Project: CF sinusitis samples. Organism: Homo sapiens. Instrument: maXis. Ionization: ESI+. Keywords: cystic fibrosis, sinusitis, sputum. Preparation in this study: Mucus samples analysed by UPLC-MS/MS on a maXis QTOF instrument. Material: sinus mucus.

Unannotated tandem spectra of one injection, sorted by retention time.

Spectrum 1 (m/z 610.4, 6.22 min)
119.0|25
133.1|26
166.6|28
168.1|30
177.1|64
232.1|26
238.2|26
276.2|28
449.8|27
451.3|36
461.5|28
474.8|29
498.8|42
552.3|51
564.8|25
579.5|29
607.3|29
610.4|100

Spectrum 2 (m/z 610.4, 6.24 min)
156.1|31
165.1|24
188.1|34
261.2|23
276.7|26
301.2|32
304.2|26
330.9|22
342.2|43
408.2|22
451.2|28
467.8|26
479.5|28
500.3|22
526.7|23
545.3|22
607.4|27
610.4|100

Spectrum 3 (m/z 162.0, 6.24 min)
98.0|40
98.0|40
107.0|100
107.5|67
108.8|40
116.9|72
120.1|48
120.9|45
130.9|50
134.0|52
134.1|49
134.9|54
136.5|59
143.0|43
143.5|44
145.1|45
146.1|39
149.1|38

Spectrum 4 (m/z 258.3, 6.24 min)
116.5|39
158.9|39
166.9|41
183.0|33
184.9|35
198.9|36
200.9|34
210.9|34
216.9|98
218.9|91
222.9|35
223.9|50
226.9|43
234.9|64
236.9|100
241.5|45
253.0|41
255.0|40

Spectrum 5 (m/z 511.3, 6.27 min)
122.1|66
128.4|63
166.1|63
166.6|58
199.1|62
204.6|68
233.2|61
259.2|54
319.5|66
373.4|54
376.9|54
407.4|61
420.9|54
421.2|54
478.3|100
478.8|60
486.8|64
487.8|59

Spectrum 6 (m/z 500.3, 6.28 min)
144.6|8
184.1|12
277.2|8
351.8|8
352.8|7
363.0|9
370.8|7
373.6|9
406.1|10
452.3|9
456.3|9
457.1|9
458.7|9
489.3|8
497.3|16
498.3|8
498.4|9
500.3|100

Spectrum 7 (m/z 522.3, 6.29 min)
144.1|18
173.0|20
188.1|16
279.2|16
310.9|18
360.9|20
368.5|23
386.5|20
395.5|17
416.2|20
434.9|15
442.2|18
460.3|24
464.3|21
474.8|16
507.5|21
520.2|18
522.3|100

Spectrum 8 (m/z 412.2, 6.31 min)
48.3|22
100.0|26
230.9|22
315.1|23
316.9|22
327.9|20
336.9|22
338.9|25
352.9|27
360.9|25
370.9|33
371.2|22
372.4|21
388.9|28
405.2|21
409.2|24
409.7|23
412.2|100

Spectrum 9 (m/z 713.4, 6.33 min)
85.9|7
157.1|8
374.0|6
377.1|5
417.8|5
483.2|5
492.2|6
542.8|6
558.8|5
561.8|5
574.8|5
593.9|6
606.3|5
616.8|7
617.7|6
653.1|5
711.1|5
713.4|100

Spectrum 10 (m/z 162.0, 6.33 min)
88.7|50
89.1|36
108.0|68
116.9|84
120.3|59
121.0|53
134.0|33
134.1|62
134.9|100
135.1|44
140.0|29
143.0|64
145.1|40
146.1|84
147.1|59

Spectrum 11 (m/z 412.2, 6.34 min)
111.0|35
275.9|51
300.9|33
304.9|33
319.2|41
320.9|33
323.4|39
330.9|36
332.1|42
332.9|35
336.9|50
352.9|67
353.9|34
367.9|34
371.9|36
389.9|50
409.7|42
412.2|100

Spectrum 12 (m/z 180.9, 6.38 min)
116.9|30
118.9|29
121.0|25
122.9|41
134.9|100
141.0|41
145.0|25
153.0|11
159.0|38
173.0|41
174.9|27
177.0|23

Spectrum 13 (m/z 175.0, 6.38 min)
116.0|38
116.9|30
117.9|33
118.9|30
120.0|29
121.0|28
134.0|30
134.9|25
139.0|27
143.0|40
145.1|23
147.1|29
147.5|25
157.0|100
158.0|22
158.0|31
164.0|38
175.0|66

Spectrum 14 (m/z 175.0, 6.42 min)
116.9|38
117.9|37
122.9|31
134.1|30
134.9|33
135.0|40
136.1|34
136.9|26
139.0|100
140.0|38
141.0|30
155.0|39
157.0|39
157.0|29
158.0|27
159.0|29
159.1|31
175.0|58

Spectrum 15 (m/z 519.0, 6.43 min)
104.1|100
104.1|73
133.1|95
166.1|58
184.1|82
254.1|76
369.0|64
394.3|66
424.5|71
451.5|80
454.8|65
454.8|60
480.5|76
482.8|61
489.8|61
498.5|67
519.2|63
519.3|60

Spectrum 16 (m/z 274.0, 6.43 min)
107.1|51
153.0|57
171.0|48
175.0|50
175.9|60
195.9|47
207.4|53
208.9|49
211.9|47
221.9|53
224.4|54
229.0|50
234.4|53
234.9|51
239.9|100
241.4|47
259.7|55
261.9|58

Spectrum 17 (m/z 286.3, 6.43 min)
102.0|48
155.1|32
160.9|41
176.9|41
178.9|51
192.9|40
195.9|36
198.9|38
216.9|36
224.9|41
240.9|62
245.9|41
258.9|38
260.9|37
261.9|33
270.9|41
271.9|100
280.9|34

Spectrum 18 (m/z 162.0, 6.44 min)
101.9|54
107.1|40
116.0|49
116.9|43
119.1|40
120.1|40
125.0|50
126.0|38
134.0|46
134.1|46
135.1|100
143.0|60
146.0|49
146.1|51
151.0|40
152.9|44
153.1|40
157.0|43

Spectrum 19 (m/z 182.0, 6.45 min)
98.0|57
99.0|55
100.9|56
101.9|100
113.4|47
114.0|53
116.0|61
116.9|43
122.0|50
122.1|43
122.9|89
125.0|54
134.0|72
134.9|53
141.0|44
159.0|56
169.0|53
177.0|41

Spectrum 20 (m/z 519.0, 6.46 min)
171.0|30
184.1|39
225.1|34
269.0|33
277.1|30
347.6|38
370.9|31
395.5|33
402.9|39
424.5|36
442.5|37
443.0|43
451.5|33
461.8|31
480.5|38
498.5|100
507.5|32
517.3|37

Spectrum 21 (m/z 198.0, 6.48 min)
116.9|18
121.0|22
122.9|50
134.9|18
139.0|41
141.0|61
151.0|30
153.5|19
157.0|67
159.0|100
159.0|31
169.0|16
175.0|59
176.0|24
177.0|83
182.0|15
193.0|17
195.0|15

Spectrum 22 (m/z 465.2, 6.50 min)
178.0|47
216.9|52
240.1|43
248.1|40
273.9|42
274.9|44
302.6|49
328.8|47
350.9|85
365.1|100
365.9|43
377.0|43
383.2|69
402.2|44
407.8|41
419.2|81
421.2|48
437.2|88

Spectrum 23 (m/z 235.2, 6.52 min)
107.1|53
119.1|58
121.1|55
122.0|55
137.9|58
142.1|54
146.9|66
152.9|53
157.9|75
158.9|82
168.9|49
171.0|55
179.0|56
182.9|51
191.9|100
198.9|69
200.9|49
211.0|61

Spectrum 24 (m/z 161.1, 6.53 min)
98.0|57
105.1|41
106.1|41
116.0|71
116.9|16
121.1|100
122.0|59
122.9|52
123.9|53
130.9|49
131.0|45
131.1|57
134.9|35
144.6|25
145.1|49
146.1|40
146.3|58
159.0|43

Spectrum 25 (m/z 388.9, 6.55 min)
149.0|60
196.9|51
208.0|62
224.9|53
225.5|52
254.9|52
268.9|52
276.9|100
285.9|51
291.4|65
294.9|49
308.0|54
318.9|50
329.9|54
334.9|59
335.9|53
344.9|47
351.9|51

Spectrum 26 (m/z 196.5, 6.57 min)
120.1|11
122.0|15
134.9|36
136.0|18
138.6|18
139.0|100
141.0|3
146.5|9
153.0|13
155.9|17
157.0|35
159.0|21
165.0|14
175.0|48
177.0|15
194.9|8

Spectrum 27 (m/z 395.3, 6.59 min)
171.0|54
212.9|46
230.9|46
236.5|43
243.1|49
275.5|60
277.1|55
278.9|55
280.9|50
282.8|44
307.9|57
322.9|72
327.9|100
337.4|47
346.0|46
359.9|45
362.0|54
372.9|64

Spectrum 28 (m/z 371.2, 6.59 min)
113.1|48
146.0|46
147.1|48
236.9|51
237.9|48
243.9|43
245.9|44
271.9|41
282.4|44
283.3|66
294.9|52
309.2|42
315.9|49
330.9|51
331.9|41
352.9|52
354.9|56
371.3|100

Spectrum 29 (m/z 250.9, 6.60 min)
135.0|43
156.9|51
158.9|47
164.5|49
164.9|43
173.0|55
174.9|100
175.9|40
179.9|43
180.9|47
188.9|47
194.9|46
199.9|42
206.9|48
214.9|61
216.9|49
219.0|54
246.1|41

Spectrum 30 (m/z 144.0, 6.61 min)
79.2|5
89.5|40
104.0|43
104.0|100
107.0|67
116.0|61
116.9|55
125.5|52
132.0|58
134.0|55
134.9|34

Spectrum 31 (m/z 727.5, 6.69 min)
184.1|23
221.1|31
391.3|23
402.8|26
447.3|27
471.2|22
503.8|21
553.8|35
555.0|22
567.3|30
584.8|35
585.5|22
599.2|22
599.8|22
617.0|21
637.1|23
690.8|22
727.5|100

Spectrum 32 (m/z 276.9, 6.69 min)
100.0|50
100.5|58
149.0|79
153.0|48
162.9|47
194.0|47
194.9|57
194.9|100
212.9|54
222.9|47
223.4|50
224.4|58
231.0|76
239.9|62
241.4|50
241.9|50
244.4|61
249.9|58

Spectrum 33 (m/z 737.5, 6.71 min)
184.1|11
208.0|14
245.0|10
265.0|10
265.4|10
439.9|9
480.8|10
535.8|8
578.8|12
579.8|11
593.0|12
608.1|9
608.7|12
624.7|8
642.8|8
697.0|12
700.7|14
737.5|100

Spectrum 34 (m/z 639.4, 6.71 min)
162.1|28
184.1|20
243.1|22
301.1|20
404.9|24
457.8|23
460.8|16
476.8|19
500.8|17
507.4|17
512.8|19
545.8|22
553.8|16
571.1|20
572.3|17
579.1|20
639.1|19
639.4|100

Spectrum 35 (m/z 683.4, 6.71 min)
133.1|18
134.1|20
135.0|17
205.1|23
349.2|13
383.1|17
388.9|22
454.8|18
483.8|16
506.7|17
547.8|14
574.8|16
621.0|14
621.8|19
645.4|14
656.2|15
683.4|100
683.6|17

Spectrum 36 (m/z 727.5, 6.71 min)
184.1|26
201.1|24
243.2|38
363.3|28
392.3|35
420.3|36
431.0|31
550.8|27
566.8|32
573.2|23
579.3|25
580.3|42
608.7|27
652.8|35
656.0|28
661.8|32
678.7|24
727.5|100

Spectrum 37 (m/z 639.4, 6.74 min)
150.1|12
185.1|17
214.1|14
249.1|13
299.1|15
301.1|18
312.0|14
314.5|11
414.8|16
428.9|13
481.9|12
514.7|17
523.8|15
539.3|14
550.8|13
558.8|16
563.8|12
639.4|100

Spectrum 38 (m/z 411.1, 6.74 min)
104.1|30
163.0|36
214.9|35
216.9|38
241.0|42
269.0|29
279.9|42
290.9|34
292.9|31
316.8|34
334.9|100
336.9|43
337.2|30
339.2|35
342.0|31
352.9|73
368.9|52
370.9|76

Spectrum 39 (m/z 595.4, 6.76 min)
104.1|16
144.1|18
237.1|13
350.2|12
376.9|12
389.4|20
418.7|21
426.8|13
429.9|13
445.9|12
452.7|15
473.3|12
493.3|13
497.0|12
502.8|16
547.3|14
548.3|17
595.4|100

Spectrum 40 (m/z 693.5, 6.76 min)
231.1|36
288.9|26
321.1|25
482.3|29
486.2|37
505.1|25
505.8|30
517.3|28
525.8|33
564.7|26
566.7|24
568.1|26
580.8|28
597.4|26
614.8|30
624.8|26
625.1|26
693.5|100

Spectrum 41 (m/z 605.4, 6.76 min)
136.9|6
286.0|6
288.9|6
380.4|6
428.8|6
458.8|6
462.8|4
466.8|5
474.8|5
479.8|5
496.9|7
504.3|5
504.8|5
520.8|4
546.8|5
548.8|5
558.8|4
605.4|100

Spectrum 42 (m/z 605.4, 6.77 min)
266.0|7
347.2|7
354.9|7
368.9|8
449.3|9
450.8|8
459.2|6
471.8|8
490.8|6
498.8|6
504.8|7
510.8|6
518.6|6
544.8|6
559.1|6
564.2|6
578.9|8
605.4|100

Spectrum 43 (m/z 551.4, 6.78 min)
208.0|12
218.0|12
245.1|10
251.1|15
332.9|13
385.5|9
410.8|10
418.8|10
448.8|10
451.9|12
454.2|9
455.2|8
473.8|12
481.2|9
512.8|9
534.8|9
551.4|100
551.4|9

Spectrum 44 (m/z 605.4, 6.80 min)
133.1|18
195.1|17
206.8|27
258.3|20
262.9|25
308.2|21
419.8|23
434.9|17
448.8|19
461.9|24
473.8|15
510.8|15
514.8|14
518.8|18
543.8|15
584.4|19
605.4|15
605.4|100

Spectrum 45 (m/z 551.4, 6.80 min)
98.0|17
223.2|15
308.9|17
320.9|18
347.1|15
379.5|17
404.3|21
417.3|21
419.2|17
420.8|17
433.5|18
434.8|17
437.2|20
462.8|19
468.3|21
528.6|18
533.8|21
551.4|100

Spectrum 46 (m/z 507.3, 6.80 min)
108.0|11
127.0|10
135.1|9
140.1|10
178.9|8
240.9|8
288.9|9
319.2|9
332.9|9
347.9|10
368.9|10
370.9|9
378.9|8
388.9|11
433.5|14
452.8|10
478.3|10
507.3|100

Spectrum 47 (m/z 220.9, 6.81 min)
116.9|41
122.9|34
129.0|32
134.9|100
139.0|13
141.0|41
152.9|42
155.0|38
157.0|31
159.0|49
160.0|32
169.0|42
175.1|39
177.0|36
181.0|32
194.9|27
195.0|24
204.2|35

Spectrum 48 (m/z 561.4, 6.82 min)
133.1|16
184.1|17
288.9|16
314.3|16
339.5|17
354.9|20
388.9|15
393.1|17
395.9|18
397.2|14
400.3|15
419.2|16
447.4|19
467.9|15
481.8|19
484.2|20
489.2|15
561.4|100

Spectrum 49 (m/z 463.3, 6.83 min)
214.0|25
255.1|21
262.9|23
283.0|23
322.8|21
336.8|20
343.9|31
346.9|30
371.9|22
376.9|21
377.2|20
386.4|29
387.2|26
392.2|23
419.4|22
439.9|23
443.2|25
463.3|100

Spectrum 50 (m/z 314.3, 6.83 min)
102.0|53
102.9|62
197.9|49
204.9|58
214.9|55
249.4|52
249.9|54
250.0|65
250.9|52
251.9|52
254.9|72
258.9|60
259.9|50
276.9|86
276.9|57
296.3|55
296.9|51
314.3|100

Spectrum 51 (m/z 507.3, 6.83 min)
102.1|19
138.9|17
183.1|19
211.0|17
234.9|22
267.6|17
352.9|22
353.9|18
370.9|31
371.9|19
386.8|23
414.9|17
425.8|23
430.8|24
432.9|18
452.9|17
467.3|19
507.3|100

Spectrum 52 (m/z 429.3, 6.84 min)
114.1|9
156.1|8
239.2|8
276.9|11
286.9|8
294.9|7
302.8|8
322.4|7
330.9|7
334.9|8
338.9|9
348.9|9
350.5|7
352.9|8
369.9|9
388.4|8
429.2|9
429.3|100

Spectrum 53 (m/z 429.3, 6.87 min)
149.0|11
263.9|12
282.9|14
306.9|12
310.9|11
313.9|12
322.5|12
324.3|17
326.3|11
335.9|12
344.8|11
345.8|14
349.9|12
352.9|13
368.9|12
386.2|12
387.2|11
429.3|100

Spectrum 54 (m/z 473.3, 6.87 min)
163.0|23
200.1|20
319.8|22
337.2|22
344.8|28
345.2|18
357.2|18
360.8|21
370.8|18
376.9|19
386.8|25
389.4|20
397.2|18
397.3|22
397.8|19
429.3|32
444.3|23
473.3|100

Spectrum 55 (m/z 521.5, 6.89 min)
104.1|84
184.1|89
340.0|40
385.2|58
413.3|37
416.8|34
424.5|39
437.7|35
440.1|38
444.0|38
449.8|34
450.0|37
454.9|69
459.5|37
479.1|100
481.1|55
488.8|36
497.1|51

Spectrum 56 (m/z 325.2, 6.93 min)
132.0|67
158.9|51
205.9|66
209.9|73
216.1|70
226.9|100
234.9|55
242.9|55
244.9|75
254.9|54
260.9|67
261.9|63
266.9|61
269.4|61
275.4|55
278.9|56
286.9|55
299.9|55

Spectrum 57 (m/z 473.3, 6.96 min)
110.0|16
169.1|17
175.0|17
200.1|15
242.9|15
251.1|22
254.1|17
294.9|16
302.8|22
304.8|17
310.8|15
310.9|16
340.8|16
369.8|17
392.9|19
435.0|17
473.3|100
473.4|15

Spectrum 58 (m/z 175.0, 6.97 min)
116.9|19
123.0|47
126.0|45
134.5|10
134.9|53
139.0|69
139.9|52
153.0|56
157.0|52
157.0|36
158.1|17
171.0|100
175.0|47

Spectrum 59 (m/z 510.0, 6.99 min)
147.0|50
304.9|52
360.5|42
370.8|53
370.9|46
382.2|45
388.9|100
418.3|55
418.6|46
424.1|49
425.0|47
433.2|54
436.8|42
464.8|39
468.8|46
505.2|58
507.3|61
508.2|42

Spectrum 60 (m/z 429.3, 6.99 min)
159.0|14
188.9|13
263.9|19
283.1|14
290.9|14
292.9|16
310.9|14
312.9|23
313.9|14
323.5|13
323.9|16
332.9|16
335.9|14
338.9|16
349.2|14
405.2|13
406.9|22
429.3|100

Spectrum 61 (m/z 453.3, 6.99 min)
108.0|25
199.6|26
274.9|27
359.2|26
359.9|33
362.4|26
366.9|32
372.9|27
374.7|27
374.9|26
385.2|25
386.9|26
391.3|31
398.9|28
402.2|37
412.9|27
422.2|25
453.3|100

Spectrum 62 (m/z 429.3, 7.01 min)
237.1|32
244.0|31
255.9|35
270.9|34
272.9|30
290.9|31
292.9|31
311.3|100
312.3|31
324.3|32
331.3|42
332.3|34
335.2|33
335.4|36
352.9|37
357.9|31
368.9|30
429.3|86

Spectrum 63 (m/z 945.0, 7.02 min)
212.9|4
227.0|30
469.8|4
688.6|38
724.8|25
772.7|25
805.7|32
808.7|27
811.2|9
818.2|32
824.6|44
828.7|20
836.8|22
843.6|44
843.8|19
901.0|11
943.3|28
945.0|100

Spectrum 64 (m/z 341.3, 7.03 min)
134.9|44
171.5|64
198.9|53
201.0|50
214.9|49
216.9|50
225.9|57
234.9|52
242.9|51
246.9|46
250.9|67
252.9|55
281.9|52
282.9|54
286.9|100
291.4|53
298.4|44
332.9|60

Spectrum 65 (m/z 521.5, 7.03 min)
151.0|69
183.1|69
210.6|73
330.5|70
407.3|67
423.3|69
436.8|100
442.4|71
451.5|71
453.8|70
455.2|62
472.8|64
474.8|66
486.8|64
489.5|65
498.5|61
519.3|74
519.4|71

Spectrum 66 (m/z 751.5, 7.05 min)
58.7|11
184.1|17
221.1|15
435.8|12
451.9|11
474.1|15
500.3|10
571.8|12
581.8|11
595.8|12
611.5|15
660.7|10
668.7|12
673.1|11
683.9|13
692.5|11
701.6|12
751.5|100

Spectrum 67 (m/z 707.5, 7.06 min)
135.0|14
173.0|17
182.1|14
184.1|100
186.4|15
261.2|16
415.7|17
450.1|22
466.6|16
500.4|14
514.8|13
543.8|24
582.7|16
610.7|14
618.7|14
627.8|16
648.7|15
707.5|98

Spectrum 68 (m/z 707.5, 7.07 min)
108.0|6
133.1|6
184.1|44
186.1|8
187.1|6
259.1|7
351.2|6
437.2|7
477.0|7
499.8|7
525.1|6
558.7|6
564.6|6
597.7|8
626.9|6
666.7|8
707.5|100
707.6|6

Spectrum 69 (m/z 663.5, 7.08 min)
149.1|13
305.9|15
361.3|10
400.8|15
433.8|12
492.8|10
501.8|10
514.9|14
526.7|13
529.8|11
572.7|11
576.8|10
597.4|11
602.3|10
614.8|13
632.8|10
661.3|12
663.5|100

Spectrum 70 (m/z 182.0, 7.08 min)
102.0|99
116.0|41
116.9|54
122.9|34
122.9|31
123.1|38
124.0|46
134.0|43
137.0|32
141.0|28
143.0|49
153.0|68
153.9|8
159.0|100
177.0|37
177.0|35

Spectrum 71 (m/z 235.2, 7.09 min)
102.0|44
113.9|42
146.9|61
159.0|41
163.0|46
174.9|50
175.4|51
182.9|50
183.0|45
186.4|51
188.0|55
194.0|41
194.9|45
197.0|40
200.9|100
209.4|46
212.9|48
232.0|44

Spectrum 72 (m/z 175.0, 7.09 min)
92.9|31
119.9|25
134.3|7
134.9|35
135.9|15
138.1|16
139.0|34
139.1|20
139.4|22
148.4|5
154.0|45
156.1|20
157.0|35
159.0|43
160.9|21
162.0|44
175.0|100

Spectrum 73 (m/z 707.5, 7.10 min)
149.0|20
184.1|100
350.2|22
409.3|14
430.8|19
520.8|20
554.7|15
564.8|15
566.8|14
601.9|14
609.0|19
618.8|24
642.8|14
644.8|15
645.5|17
650.2|14
707.5|43
707.8|15

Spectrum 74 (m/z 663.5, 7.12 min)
163.1|20
211.0|16
211.1|18
233.1|18
324.9|21
345.1|16
349.2|19
366.9|21
377.6|22
395.3|16
420.9|17
438.9|20
446.8|15
509.8|16
553.8|16
583.8|18
599.3|20
663.5|100
